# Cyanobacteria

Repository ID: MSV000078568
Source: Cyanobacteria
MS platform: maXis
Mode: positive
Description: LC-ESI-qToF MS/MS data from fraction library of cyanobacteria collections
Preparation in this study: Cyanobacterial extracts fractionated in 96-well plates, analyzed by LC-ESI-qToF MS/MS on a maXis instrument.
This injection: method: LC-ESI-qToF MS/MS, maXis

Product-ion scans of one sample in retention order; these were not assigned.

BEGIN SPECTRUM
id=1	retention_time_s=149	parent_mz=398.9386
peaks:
101.004 (6)  193.190 (6)  199.144 (6)
213.961 (6)  219.137 (8)  231.080 (6)
243.058 (7)  247.118 (8)  284.943 (7)
290.014 (6)  299.989 (9)  311.188 (8)
311.866 (6)  321.240 (100)  322.248 (23)
323.208 (6)  324.756 (6)  336.094 (6)
361.143 (15)  366.870 (6)  379.159 (7)
397.220 (6)
END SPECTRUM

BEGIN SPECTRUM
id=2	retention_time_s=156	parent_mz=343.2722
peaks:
124.989 (41)  133.100 (40)  135.052 (34)
135.118 (53)  136.181 (44)  138.031 (44)
141.026 (47)  173.109 (41)  195.081 (41)
208.133 (40)  212.082 (54)  235.186 (35)
247.019 (47)  258.187 (44)  263.020 (49)
267.206 (35)  284.221 (36)  303.230 (100)
304.233 (81)  328.356 (44)  340.359 (39)
341.255 (47)
END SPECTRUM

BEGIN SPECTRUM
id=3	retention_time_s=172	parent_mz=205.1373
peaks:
46.931 (22)  106.033 (22)  123.086 (26)
125.964 (21)  135.047 (21)  144.082 (22)
145.109 (27)  148.973 (20)  161.197 (22)
162.974 (39)  163.006 (23)  163.146 (20)
165.071 (21)  165.960 (22)  178.119 (100)
179.120 (28)  180.983 (54)  183.058 (22)
186.083 (21)  186.972 (22)  193.074 (21)
203.097 (20)
END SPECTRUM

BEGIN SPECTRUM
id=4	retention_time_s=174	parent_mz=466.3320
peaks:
103.979 (8)  107.085 (9)  131.089 (10)
203.152 (9)  209.135 (14)  223.158 (8)
224.147 (9)  285.171 (10)  298.134 (8)
313.010 (10)  319.239 (10)  337.251 (12)
351.247 (10)  363.152 (8)  378.048 (9)
412.285 (100)  413.287 (26)  430.294 (47)
431.307 (22)  447.004 (8)  448.305 (21)
449.305 (14)
END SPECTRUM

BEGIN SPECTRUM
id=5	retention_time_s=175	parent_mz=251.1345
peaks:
50.075 (13)  131.080 (14)  138.059 (15)
160.039 (17)  161.129 (17)  174.082 (15)
177.165 (16)  179.062 (13)  191.009 (15)
191.178 (14)  193.054 (14)  193.129 (16)
204.106 (14)  212.036 (14)  216.939 (13)
218.090 (17)  225.090 (13)  231.137 (23)
234.935 (33)  244.102 (14)  249.109 (100)
249.143 (35)
END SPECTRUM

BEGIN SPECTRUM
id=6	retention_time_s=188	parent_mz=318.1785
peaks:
93.074 (29)  105.068 (28)  118.080 (38)
121.094 (32)  145.063 (31)  145.116 (30)
157.099 (29)  162.972 (32)  163.141 (30)
179.062 (32)  182.081 (28)  182.988 (30)
187.141 (30)  194.079 (30)  205.157 (28)
239.106 (31)  240.992 (30)  258.047 (30)
260.219 (29)  261.212 (36)  279.188 (43)
279.237 (100)
END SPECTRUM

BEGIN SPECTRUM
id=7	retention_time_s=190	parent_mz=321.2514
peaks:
107.085 (12)  109.097 (15)  123.114 (17)
133.098 (11)  139.113 (17)  141.090 (17)
162.970 (30)  165.086 (13)  167.107 (11)
169.120 (12)  173.130 (18)  177.165 (13)
192.075 (18)  247.130 (14)  259.197 (10)
261.226 (22)  279.192 (12)  279.230 (100)
280.240 (11)  319.141 (11)  319.219 (12)
319.262 (11)
END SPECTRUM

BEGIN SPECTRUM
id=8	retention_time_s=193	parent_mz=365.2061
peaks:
149.054 (10)  165.051 (14)  173.086 (8)
183.111 (8)  193.079 (8)  205.080 (43)
207.098 (100)  208.101 (15)  235.127 (10)
245.113 (10)  259.130 (12)  261.145 (26)
263.116 (11)  264.126 (9)  278.145 (9)
279.125 (9)  317.137 (18)  319.148 (42)
331.188 (8)  348.183 (10)  363.180 (13)
363.214 (8)
END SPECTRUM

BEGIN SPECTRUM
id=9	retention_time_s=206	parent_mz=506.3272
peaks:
132.992 (16)  181.078 (17)  217.091 (16)
233.033 (17)  247.031 (16)  253.140 (16)
255.199 (27)  257.200 (21)  278.135 (28)
294.144 (19)  295.114 (22)  297.166 (17)
308.128 (26)  320.096 (19)  365.717 (18)
370.042 (17)  391.237 (24)  394.049 (17)
431.690 (17)  463.219 (21)  488.296 (100)
489.298 (40)
END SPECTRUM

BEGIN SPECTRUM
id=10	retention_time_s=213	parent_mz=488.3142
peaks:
105.066 (30)  122.082 (32)  143.145 (64)
147.004 (32)  154.996 (32)  199.074 (30)
223.107 (34)  231.262 (34)  242.150 (31)
274.201 (39)  278.134 (100)  318.094 (30)
328.154 (36)  345.170 (38)  347.111 (31)
352.265 (37)  354.027 (32)  367.126 (34)
373.072 (33)  391.241 (51)  402.026 (39)
426.663 (32)
END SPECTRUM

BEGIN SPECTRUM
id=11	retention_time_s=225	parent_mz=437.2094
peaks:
123.047 (84)  123.116 (80)  143.144 (100)
150.849 (68)  151.084 (76)  153.126 (68)
165.087 (72)  166.124 (67)  167.139 (72)
169.015 (75)  187.087 (68)  216.069 (75)
271.079 (73)  296.169 (69)  303.132 (77)
315.176 (71)  335.179 (75)  352.229 (69)
386.227 (67)  417.119 (68)  417.225 (79)
434.261 (76)
END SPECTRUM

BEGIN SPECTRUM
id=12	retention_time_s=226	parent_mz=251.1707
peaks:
105.070 (85)  115.110 (66)  115.961 (62)
123.142 (79)  129.053 (74)  133.102 (82)
159.034 (69)  160.117 (72)  166.992 (69)
171.117 (80)  175.144 (62)  179.139 (69)
193.152 (70)  203.933 (84)  209.047 (82)
209.171 (69)  213.761 (82)  233.153 (93)
235.070 (70)  247.090 (72)  249.107 (64)
249.137 (100)
END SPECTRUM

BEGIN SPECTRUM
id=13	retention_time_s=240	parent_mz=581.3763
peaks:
135.158 (4)  179.139 (4)  212.079 (4)
227.950 (4)  233.060 (4)  293.168 (7)
295.186 (5)  302.172 (100)  302.246 (4)
303.175 (25)  303.240 (5)  305.113 (4)
305.178 (6)  311.179 (11)  322.243 (4)
334.956 (5)  344.837 (4)  370.041 (4)
404.888 (4)  423.278 (4)  449.954 (4)
455.174 (4)
END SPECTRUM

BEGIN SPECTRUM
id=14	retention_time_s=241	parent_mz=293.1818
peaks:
145.099 (36)  163.032 (24)  166.049 (23)
169.097 (25)  173.133 (22)  175.113 (23)
179.071 (29)  188.103 (27)  201.058 (22)
212.091 (30)  216.112 (26)  217.120 (33)
219.039 (25)  219.169 (30)  229.070 (22)
247.121 (27)  250.106 (24)  275.088 (25)
275.195 (74)  279.110 (24)  291.153 (100)
291.194 (41)
END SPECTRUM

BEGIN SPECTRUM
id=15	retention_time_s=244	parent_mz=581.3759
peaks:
84.018 (4)  148.036 (5)  194.071 (4)
198.970 (5)  200.915 (5)  232.019 (4)
277.089 (4)  293.171 (11)  302.172 (100)
303.175 (31)  304.176 (6)  311.184 (10)
315.159 (8)  326.318 (5)  333.675 (6)
387.953 (5)  398.895 (5)  436.196 (5)
461.194 (4)  519.295 (5)  530.659 (5)
537.351 (6)
END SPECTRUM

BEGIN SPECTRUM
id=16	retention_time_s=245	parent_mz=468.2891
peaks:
107.083 (10)  185.081 (22)  214.941 (11)
246.746 (12)  271.180 (13)  298.175 (12)
307.188 (12)  310.178 (100)  311.181 (17)
323.033 (11)  325.933 (11)  364.221 (21)
374.908 (13)  385.186 (12)  404.224 (17)
421.248 (11)  422.226 (19)  423.235 (15)
432.255 (12)  434.249 (16)  435.266 (15)
450.252 (17)
END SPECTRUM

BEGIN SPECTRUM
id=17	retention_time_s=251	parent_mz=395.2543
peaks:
105.072 (35)  107.085 (28)  122.097 (71)
157.094 (36)  189.129 (53)  211.094 (80)
211.146 (29)  224.202 (30)  240.199 (34)
254.213 (45)  274.183 (30)  288.228 (27)
304.255 (30)  309.160 (41)  313.138 (33)
318.232 (40)  321.239 (64)  328.713 (27)
360.285 (100)  376.280 (30)  377.233 (42)
393.267 (73)
END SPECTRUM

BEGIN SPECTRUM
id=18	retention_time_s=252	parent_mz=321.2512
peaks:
109.099 (25)  111.118 (14)  123.114 (42)
137.131 (20)  149.130 (15)  161.133 (14)
162.970 (25)  165.155 (14)  173.128 (21)
185.920 (14)  240.985 (34)  243.203 (26)
245.226 (12)  263.234 (25)  265.219 (18)
275.861 (13)  279.191 (18)  279.230 (100)
280.233 (41)  288.235 (13)  319.221 (14)
319.255 (15)
END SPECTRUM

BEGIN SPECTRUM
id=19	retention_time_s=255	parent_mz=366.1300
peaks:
153.093 (10)  158.116 (11)  164.068 (11)
169.105 (11)  176.068 (10)  181.054 (10)
199.110 (10)  203.198 (12)  207.118 (12)
247.200 (10)  257.229 (11)  268.177 (11)
289.103 (13)  302.171 (100)  303.179 (16)
304.147 (12)  308.191 (10)  311.909 (10)
317.764 (11)  333.254 (11)  346.037 (11)
364.222 (15)
END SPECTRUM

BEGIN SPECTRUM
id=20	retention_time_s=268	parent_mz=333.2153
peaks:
133.026 (34)  153.044 (36)  187.149 (57)
188.152 (33)  193.090 (36)  205.080 (46)
217.155 (58)  223.170 (57)  228.149 (34)
241.179 (100)  243.130 (35)  253.184 (59)
259.191 (63)  287.134 (35)  291.987 (33)
298.901 (37)  315.250 (57)  317.212 (51)
326.879 (34)  330.299 (46)  331.188 (41)
331.223 (95)
END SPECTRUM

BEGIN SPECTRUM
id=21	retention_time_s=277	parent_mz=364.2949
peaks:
137.081 (26)  143.867 (32)  158.957 (30)
169.012 (24)  192.096 (46)  225.137 (27)
227.953 (25)  255.161 (28)  271.170 (27)
273.196 (25)  287.049 (29)  295.240 (25)
302.170 (100)  316.226 (42)  328.381 (24)
334.195 (26)  339.030 (25)  342.167 (26)
361.234 (24)  361.265 (24)  362.172 (41)
362.295 (42)
END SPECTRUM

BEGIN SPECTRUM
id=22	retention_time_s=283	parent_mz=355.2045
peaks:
107.087 (26)  167.110 (28)  167.146 (47)
180.982 (21)  221.115 (23)  223.089 (24)
243.996 (22)  261.178 (26)  267.161 (41)
268.199 (23)  275.118 (22)  278.143 (33)
281.129 (21)  303.185 (31)  310.929 (26)
311.066 (24)  314.214 (25)  322.890 (20)
325.179 (100)  326.182 (49)  332.217 (35)
353.238 (21)
END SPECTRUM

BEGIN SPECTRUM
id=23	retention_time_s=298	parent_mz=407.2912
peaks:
99.040 (40)  173.104 (46)  175.144 (38)
193.084 (57)  217.018 (40)  237.181 (100)
238.187 (65)  251.095 (34)  256.221 (38)
257.187 (35)  263.129 (40)  295.179 (35)
303.176 (39)  308.218 (41)  311.227 (37)
330.889 (80)  345.023 (40)  363.227 (45)
366.893 (37)  368.168 (45)  388.321 (35)
405.226 (40)
END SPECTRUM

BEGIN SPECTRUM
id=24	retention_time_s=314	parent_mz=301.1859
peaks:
46.016 (24)  56.052 (25)  97.099 (24)
109.098 (23)  121.101 (25)  123.118 (26)
125.091 (27)  141.066 (28)  151.107 (22)
163.142 (22)  165.165 (30)  166.134 (31)
183.117 (21)  189.158 (50)  197.012 (22)
207.172 (100)  211.219 (21)  267.135 (23)
281.178 (25)  282.154 (25)  295.166 (28)
297.169 (21)
END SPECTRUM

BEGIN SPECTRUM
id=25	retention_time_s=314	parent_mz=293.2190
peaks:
93.068 (32)  119.018 (30)  127.107 (29)
135.047 (31)  139.125 (38)  142.123 (29)
153.020 (31)  160.136 (100)  171.100 (38)
177.863 (38)  181.127 (27)  195.128 (27)
205.126 (30)  219.172 (29)  253.105 (32)
254.240 (30)  264.134 (32)  271.128 (36)
275.200 (57)  276.192 (32)  281.142 (44)
291.131 (28)
END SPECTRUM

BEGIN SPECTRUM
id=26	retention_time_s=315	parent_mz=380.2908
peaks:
105.002 (9)  122.053 (9)  154.994 (8)
164.106 (8)  206.114 (16)  207.127 (10)
239.103 (9)  263.133 (45)  279.192 (100)
280.194 (31)  281.137 (30)  295.160 (16)
299.121 (8)  300.170 (9)  301.172 (10)
313.169 (12)  330.239 (17)  331.174 (33)
331.237 (12)  349.262 (10)  362.264 (36)
378.240 (10)
END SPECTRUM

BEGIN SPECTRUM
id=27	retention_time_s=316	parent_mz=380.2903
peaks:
122.095 (9)  129.973 (9)  192.099 (8)
206.114 (33)  207.118 (14)  236.785 (9)
245.074 (9)  263.139 (14)  278.181 (9)
279.192 (100)  280.201 (18)  281.143 (17)
295.155 (24)  313.168 (18)  330.238 (25)
331.179 (16)  331.242 (11)  332.198 (8)
341.193 (9)  348.245 (12)  362.266 (44)
363.265 (25)
END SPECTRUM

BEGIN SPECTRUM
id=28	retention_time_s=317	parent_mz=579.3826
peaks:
168.105 (10)  169.869 (10)  189.158 (10)
215.116 (10)  253.175 (10)  279.191 (17)
290.103 (10)  301.174 (100)  302.181 (20)
303.170 (16)  313.673 (12)  320.251 (26)
321.079 (12)  321.133 (30)  321.182 (25)
321.236 (16)  322.188 (12)  322.246 (13)
323.216 (13)  327.136 (11)  328.814 (10)
548.369 (10)
END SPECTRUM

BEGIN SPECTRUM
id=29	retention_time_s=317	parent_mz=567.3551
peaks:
151.021 (17)  165.036 (27)  201.037 (20)
233.099 (21)  278.097 (18)  279.104 (100)
279.194 (15)  280.106 (28)  293.208 (14)
294.211 (13)  297.115 (100)  301.174 (29)
309.181 (13)  311.132 (24)  312.100 (14)
313.177 (13)  329.141 (67)  342.150 (20)
534.298 (17)  535.306 (65)  536.307 (24)
565.348 (14)
END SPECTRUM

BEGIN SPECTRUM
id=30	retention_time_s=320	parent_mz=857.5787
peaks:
193.907 (2)  225.140 (2)  249.879 (2)
301.174 (100)  302.178 (19)  303.178 (4)
331.172 (2)  361.109 (4)  441.065 (2)
542.595 (2)  551.360 (4)  558.280 (2)
574.335 (2)  579.353 (11)  580.364 (4)
581.397 (3)  587.354 (4)  589.338 (2)
599.311 (2)  786.980 (2)  853.557 (2)
855.523 (2)
END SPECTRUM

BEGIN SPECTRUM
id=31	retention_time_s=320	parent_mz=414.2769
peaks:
119.009 (11)  151.115 (11)  156.043 (12)
185.078 (21)  199.099 (14)  209.151 (15)
225.084 (12)  225.224 (12)  230.110 (12)
238.122 (14)  240.099 (100)  240.134 (33)
241.103 (15)  249.180 (20)  331.991 (13)
364.223 (90)  365.216 (11)  366.232 (11)
381.927 (14)  396.254 (67)  397.252 (12)
411.276 (18)
END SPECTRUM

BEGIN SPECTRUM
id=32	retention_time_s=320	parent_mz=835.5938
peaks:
295.157 (2)  296.125 (1)  301.174 (100)
302.176 (23)  302.217 (2)  303.171 (2)
313.166 (2)  551.357 (2)  574.348 (2)
575.350 (2)  577.325 (1)  578.328 (2)
578.367 (1)  579.359 (68)  580.362 (24)
580.446 (1)  581.364 (10)
END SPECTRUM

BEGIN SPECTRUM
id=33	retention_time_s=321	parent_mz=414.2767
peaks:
156.037 (9)  188.038 (10)  227.110 (10)
231.087 (17)  240.098 (90)  241.104 (41)
242.115 (9)  268.050 (10)  269.133 (15)
269.214 (11)  282.138 (17)  301.133 (14)
339.969 (12)  364.220 (100)  365.228 (23)
382.250 (20)  396.251 (76)  397.252 (31)
398.258 (16)  411.268 (20)  412.186 (10)
412.235 (9)
END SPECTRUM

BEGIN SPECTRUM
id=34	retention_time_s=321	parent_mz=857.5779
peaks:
145.829 (2)  226.097 (2)  263.138 (2)
295.163 (3)  301.174 (100)  302.180 (10)
302.286 (2)  303.177 (5)  313.160 (2)
343.101 (2)  562.322 (2)  573.338 (3)
574.159 (2)  577.344 (3)  579.358 (7)
580.362 (7)  598.311 (2)  599.306 (3)
829.452 (3)  851.518 (2)  853.524 (3)
854.551 (2)
END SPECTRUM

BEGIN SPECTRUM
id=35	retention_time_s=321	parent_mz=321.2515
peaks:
107.079 (40)  137.128 (45)  149.004 (37)
165.124 (49)  173.073 (34)  189.052 (34)
193.179 (51)  199.119 (35)  231.090 (41)
240.046 (42)  255.107 (40)  263.187 (37)
265.161 (43)  269.149 (48)  279.193 (93)
279.231 (38)  280.237 (40)  286.996 (48)
290.130 (34)  305.173 (55)  319.134 (100)
319.185 (36)
END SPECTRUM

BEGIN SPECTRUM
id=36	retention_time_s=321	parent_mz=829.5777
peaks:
131.025 (2)  187.046 (2)  262.123 (2)
301.174 (22)  301.235 (2)  406.721 (2)
475.924 (2)  530.068 (2)  545.306 (2)
557.378 (2)  559.372 (2)  569.364 (2)
573.282 (3)  573.344 (100)  573.478 (3)
574.346 (26)  574.751 (2)  575.347 (6)
576.336 (2)  577.334 (3)  579.356 (11)
595.354 (2)
END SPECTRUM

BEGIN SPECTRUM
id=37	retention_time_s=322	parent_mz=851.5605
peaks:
220.149 (8)  247.970 (10)  301.174 (100)
302.178 (21)  303.079 (9)  318.151 (8)
341.113 (9)  343.125 (8)  348.284 (9)
551.333 (8)  573.343 (86)  574.344 (48)
577.335 (13)  579.365 (13)  587.320 (10)
594.311 (8)  607.582 (11)  627.389 (11)
715.159 (9)  845.511 (8)  849.434 (14)
849.522 (13)
END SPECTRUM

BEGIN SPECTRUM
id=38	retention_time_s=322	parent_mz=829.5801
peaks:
87.941 (2)  180.081 (3)  244.096 (2)
252.191 (2)  297.169 (2)  298.275 (2)
301.173 (32)  302.179 (4)  381.270 (2)
490.682 (2)  563.876 (2)  570.319 (2)
570.361 (3)  573.342 (100)  574.216 (2)
574.345 (36)  574.469 (2)  575.353 (11)
576.283 (2)  576.353 (5)  577.358 (3)
579.355 (12)
END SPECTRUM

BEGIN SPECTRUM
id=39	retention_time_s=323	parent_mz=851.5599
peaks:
149.160 (11)  263.132 (10)  295.151 (13)
301.173 (47)  302.178 (29)  313.164 (14)
343.099 (14)  376.169 (11)  421.262 (11)
476.262 (9)  573.342 (100)  574.349 (23)
575.354 (17)  576.344 (11)  577.334 (14)
579.355 (19)  582.689 (11)  595.327 (15)
599.346 (12)  645.013 (9)  847.490 (11)
849.526 (10)
END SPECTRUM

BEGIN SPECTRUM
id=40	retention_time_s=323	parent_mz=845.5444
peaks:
266.790 (21)  295.152 (19)  301.167 (37)
317.140 (18)  331.158 (21)  398.109 (22)
417.102 (21)  455.349 (19)  459.264 (18)
519.095 (19)  551.361 (28)  569.328 (18)
571.349 (19)  573.343 (100)  587.310 (17)
588.311 (27)  589.312 (41)  590.323 (30)
591.364 (19)  646.510 (19)  815.531 (19)
828.461 (19)
END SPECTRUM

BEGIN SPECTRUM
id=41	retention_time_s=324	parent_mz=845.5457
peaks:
279.217 (22)  283.044 (24)  301.174 (100)
306.150 (24)  332.193 (23)  382.157 (31)
406.083 (23)  473.275 (22)  476.259 (24)
484.315 (26)  538.196 (23)  551.384 (25)
573.343 (82)  574.330 (23)  574.357 (32)
575.326 (23)  589.313 (58)  590.320 (90)
595.331 (33)  625.356 (23)  813.502 (25)
834.143 (22)
END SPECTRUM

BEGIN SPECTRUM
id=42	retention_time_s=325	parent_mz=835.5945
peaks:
134.071 (3)  235.107 (3)  285.175 (3)
285.276 (3)  295.156 (4)  301.069 (3)
301.174 (100)  302.176 (20)  334.152 (3)
355.276 (3)  388.345 (3)  458.067 (3)
459.282 (3)  551.364 (3)  574.352 (4)
575.349 (8)  577.338 (11)  579.360 (88)
580.361 (30)  581.371 (10)  582.369 (3)
582.694 (3)
END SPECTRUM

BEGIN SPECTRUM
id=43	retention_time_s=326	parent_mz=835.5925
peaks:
151.077 (3)  192.836 (3)  301.174 (100)
302.175 (23)  303.178 (4)  313.163 (4)
313.919 (3)  368.012 (3)  445.125 (3)
449.271 (3)  465.265 (3)  516.266 (3)
551.353 (4)  557.242 (5)  574.340 (4)
575.345 (3)  577.336 (3)  579.362 (90)
580.363 (31)  581.364 (7)  582.370 (7)
584.300 (3)
END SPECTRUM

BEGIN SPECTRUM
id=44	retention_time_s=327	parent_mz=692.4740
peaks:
163.077 (9)  179.142 (7)  189.071 (9)
271.171 (8)  301.172 (100)  301.702 (9)
302.137 (8)  302.180 (14)  305.096 (8)
313.158 (7)  333.170 (8)  366.230 (7)
380.286 (8)  402.242 (9)  421.262 (8)
433.254 (7)  435.106 (9)  436.243 (41)
437.243 (9)  474.263 (7)  579.365 (8)
609.253 (7)
END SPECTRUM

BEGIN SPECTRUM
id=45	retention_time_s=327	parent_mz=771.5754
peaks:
199.092 (12)  206.111 (21)  231.090 (12)
240.097 (7)  246.120 (6)  331.237 (8)
332.257 (5)  366.240 (7)  380.275 (35)
381.279 (23)  396.249 (32)  397.164 (6)
397.250 (8)  398.260 (8)  411.271 (12)
412.275 (7)  414.262 (100)  415.262 (24)
421.083 (6)  428.038 (5)  497.082 (6)
643.826 (7)
END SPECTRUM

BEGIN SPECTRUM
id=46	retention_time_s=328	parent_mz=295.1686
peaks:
127.111 (6)  131.014 (5)  135.111 (5)
145.097 (5)  156.108 (7)  160.132 (12)
161.136 (7)  172.103 (7)  186.148 (5)
204.107 (6)  207.174 (10)  235.134 (6)
239.228 (5)  247.087 (6)  251.127 (7)
251.228 (5)  255.021 (6)  265.141 (5)
280.195 (6)  281.137 (9)  293.173 (8)
293.208 (100)
END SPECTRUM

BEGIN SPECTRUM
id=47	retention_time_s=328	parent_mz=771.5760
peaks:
108.043 (5)  127.055 (6)  136.073 (5)
165.113 (8)  198.087 (6)  199.094 (13)
206.115 (8)  231.094 (7)  281.129 (6)
308.252 (8)  309.261 (6)  314.138 (6)
330.237 (8)  332.261 (6)  347.289 (6)
380.276 (38)  381.277 (14)  396.249 (36)
397.252 (21)  414.260 (100)  415.264 (50)
552.366 (6)
END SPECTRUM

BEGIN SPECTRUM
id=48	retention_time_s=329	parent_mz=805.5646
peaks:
199.092 (3)  240.100 (3)  281.139 (6)
294.096 (2)  295.158 (50)  296.161 (3)
297.158 (3)  298.155 (3)  299.152 (2)
299.180 (3)  313.166 (50)  314.172 (6)
331.176 (12)  332.181 (4)  414.259 (21)
414.318 (3)  416.265 (3)  519.324 (3)
537.363 (2)  551.361 (100)  552.365 (35)
553.373 (9)
END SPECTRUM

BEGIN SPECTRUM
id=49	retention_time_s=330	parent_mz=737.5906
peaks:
124.037 (6)  136.068 (5)  150.088 (5)
164.106 (6)  172.131 (3)  179.141 (6)
197.109 (5)  206.111 (5)  301.176 (6)
308.252 (5)  321.147 (4)  330.237 (6)
362.265 (20)  363.263 (6)  380.276 (100)
381.281 (26)  382.284 (8)  390.171 (3)
396.248 (12)  397.249 (7)  398.268 (11)
470.283 (3)
END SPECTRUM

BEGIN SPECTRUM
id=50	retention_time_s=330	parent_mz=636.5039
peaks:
122.056 (3)  136.071 (7)  150.086 (3)
164.103 (2)  165.113 (5)  179.140 (5)
275.165 (2)  279.194 (3)  308.259 (6)
309.219 (2)  332.254 (3)  333.247 (2)
348.255 (3)  348.369 (2)  362.263 (16)
363.266 (4)  364.280 (3)  380.200 (2)
380.276 (100)  381.278 (29)  382.281 (6)
573.387 (3)
END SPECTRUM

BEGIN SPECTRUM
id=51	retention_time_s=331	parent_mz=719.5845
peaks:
147.891 (7)  226.888 (7)  295.157 (9)
301.175 (14)  309.267 (7)  323.208 (7)
333.253 (15)  362.196 (10)  362.265 (97)
363.264 (38)  364.281 (24)  365.286 (10)
369.161 (7)  380.276 (100)  381.277 (26)
382.282 (15)  396.243 (8)  408.239 (8)
459.140 (7)  467.270 (8)  579.301 (7)
648.363 (8)
END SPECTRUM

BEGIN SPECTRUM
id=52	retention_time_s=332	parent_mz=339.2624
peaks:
93.074 (8)  95.088 (8)  151.000 (9)
191.143 (8)  235.070 (9)  258.110 (8)
263.131 (20)  265.141 (8)  269.139 (10)
278.220 (8)  282.141 (8)  295.157 (49)
296.160 (32)  301.177 (16)  304.748 (8)
305.144 (12)  308.262 (18)  313.167 (100)
314.168 (12)  331.176 (15)  337.003 (9)
337.199 (8)
END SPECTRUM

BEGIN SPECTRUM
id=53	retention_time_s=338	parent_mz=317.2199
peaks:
135.078 (42)  137.093 (46)  153.802 (37)
171.068 (42)  189.158 (55)  202.090 (39)
207.178 (67)  209.082 (40)  262.128 (39)
267.163 (40)  267.233 (62)  269.146 (54)
277.214 (44)  277.252 (39)  279.128 (50)
283.186 (46)  287.158 (68)  293.139 (42)
299.183 (46)  305.168 (45)  313.677 (38)
315.225 (100)
END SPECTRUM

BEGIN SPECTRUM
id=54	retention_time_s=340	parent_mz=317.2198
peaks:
97.103 (36)  121.101 (36)  161.086 (36)
164.147 (41)  169.087 (41)  171.076 (39)
176.100 (40)  185.132 (43)  189.057 (35)
207.086 (36)  207.176 (62)  215.096 (36)
236.063 (40)  237.092 (39)  265.255 (36)
269.145 (45)  276.176 (36)  279.230 (86)
281.143 (65)  299.263 (41)  305.173 (63)
315.225 (100)
END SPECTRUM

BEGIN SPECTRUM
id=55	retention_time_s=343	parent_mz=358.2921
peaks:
106.104 (8)  111.116 (10)  122.090 (8)
133.097 (8)  140.891 (10)  143.142 (17)
151.071 (8)  182.152 (51)  183.156 (12)
198.148 (15)  261.156 (9)  263.148 (8)
265.170 (8)  276.820 (8)  279.191 (100)
280.193 (32)  281.215 (8)  292.264 (13)
301.173 (9)  317.222 (9)  324.288 (10)
339.182 (8)
END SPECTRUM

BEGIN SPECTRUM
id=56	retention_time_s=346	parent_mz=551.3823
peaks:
149.053 (12)  149.128 (13)  230.210 (14)
240.114 (14)  263.131 (81)  269.182 (14)
275.330 (13)  279.185 (18)  281.141 (47)
283.155 (24)  295.157 (100)  296.160 (19)
299.155 (20)  312.025 (13)  313.168 (70)
314.173 (16)  315.171 (14)  331.183 (28)
345.141 (12)  400.133 (13)  473.327 (13)
518.996 (15)
END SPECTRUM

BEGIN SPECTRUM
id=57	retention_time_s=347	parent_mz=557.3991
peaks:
75.085 (8)  163.149 (7)  269.152 (14)
271.120 (8)  285.165 (8)  295.154 (7)
301.172 (100)  301.958 (7)  302.179 (23)
321.240 (6)  366.867 (6)  368.367 (6)
398.086 (9)  418.885 (7)  453.017 (6)
472.328 (7)  493.325 (7)  498.220 (8)
505.747 (6)  511.380 (8)  525.353 (11)
538.362 (7)
END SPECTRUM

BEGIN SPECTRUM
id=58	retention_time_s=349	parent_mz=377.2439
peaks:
110.098 (34)  111.084 (30)  151.086 (33)
158.059 (31)  158.971 (32)  178.123 (29)
187.016 (35)  197.102 (35)  199.060 (32)
223.150 (34)  248.161 (30)  263.132 (40)
279.191 (100)  280.190 (75)  301.172 (45)
311.181 (30)  324.121 (34)  358.045 (30)
358.264 (31)  362.269 (76)  374.272 (38)
375.246 (86)
END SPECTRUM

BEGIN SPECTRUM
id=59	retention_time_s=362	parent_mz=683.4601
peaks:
113.057 (41)  212.236 (43)  321.237 (44)
322.869 (44)  335.125 (41)  354.234 (42)
361.191 (46)  362.264 (100)  386.301 (45)
388.279 (41)  396.235 (56)  407.288 (51)
413.845 (42)  414.826 (50)  424.829 (42)
477.694 (44)  521.294 (43)  526.843 (44)
561.432 (42)  583.436 (47)  643.757 (44)
647.839 (45)
END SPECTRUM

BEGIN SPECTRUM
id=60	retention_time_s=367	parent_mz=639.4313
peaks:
53.918 (56)  107.087 (62)  257.140 (59)
257.216 (62)  344.254 (57)  345.260 (66)
346.114 (73)  358.283 (57)  375.248 (90)
380.005 (63)  384.847 (70)  392.821 (59)
429.885 (67)  441.475 (62)  470.793 (72)
524.068 (58)  553.297 (80)  554.876 (71)
573.230 (67)  620.513 (57)  636.467 (100)
637.198 (61)
END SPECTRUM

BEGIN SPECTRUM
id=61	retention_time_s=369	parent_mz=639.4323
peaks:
92.997 (51)  141.940 (53)  195.098 (49)
235.128 (47)  285.180 (45)  293.162 (49)
306.868 (43)  308.062 (49)  315.156 (46)
325.130 (44)  337.227 (100)  346.289 (54)
373.292 (58)  375.252 (54)  500.138 (49)
502.592 (48)  506.141 (44)  533.814 (44)
593.026 (44)  593.264 (51)  612.685 (56)
631.264 (45)
END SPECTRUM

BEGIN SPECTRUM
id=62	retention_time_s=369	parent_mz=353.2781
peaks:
175.005 (65)  181.119 (54)  187.136 (55)
196.971 (58)  199.150 (54)  225.072 (56)
230.927 (54)  252.074 (54)  273.180 (68)
275.155 (59)  283.889 (62)  285.177 (56)
291.206 (59)  309.184 (55)  316.276 (100)
317.179 (70)  319.125 (63)  321.162 (54)
330.806 (55)  332.220 (62)  332.245 (79)
344.905 (69)
END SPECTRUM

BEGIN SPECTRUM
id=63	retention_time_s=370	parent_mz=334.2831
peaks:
137.088 (38)  156.833 (41)  163.157 (46)
189.164 (38)  219.193 (46)  235.133 (73)
245.875 (47)  254.098 (43)  258.276 (39)
262.046 (46)  265.087 (39)  277.217 (38)
279.124 (44)  281.911 (46)  284.033 (46)
284.067 (40)  287.958 (41)  295.173 (39)
308.785 (42)  313.250 (47)  323.023 (50)
332.330 (100)
END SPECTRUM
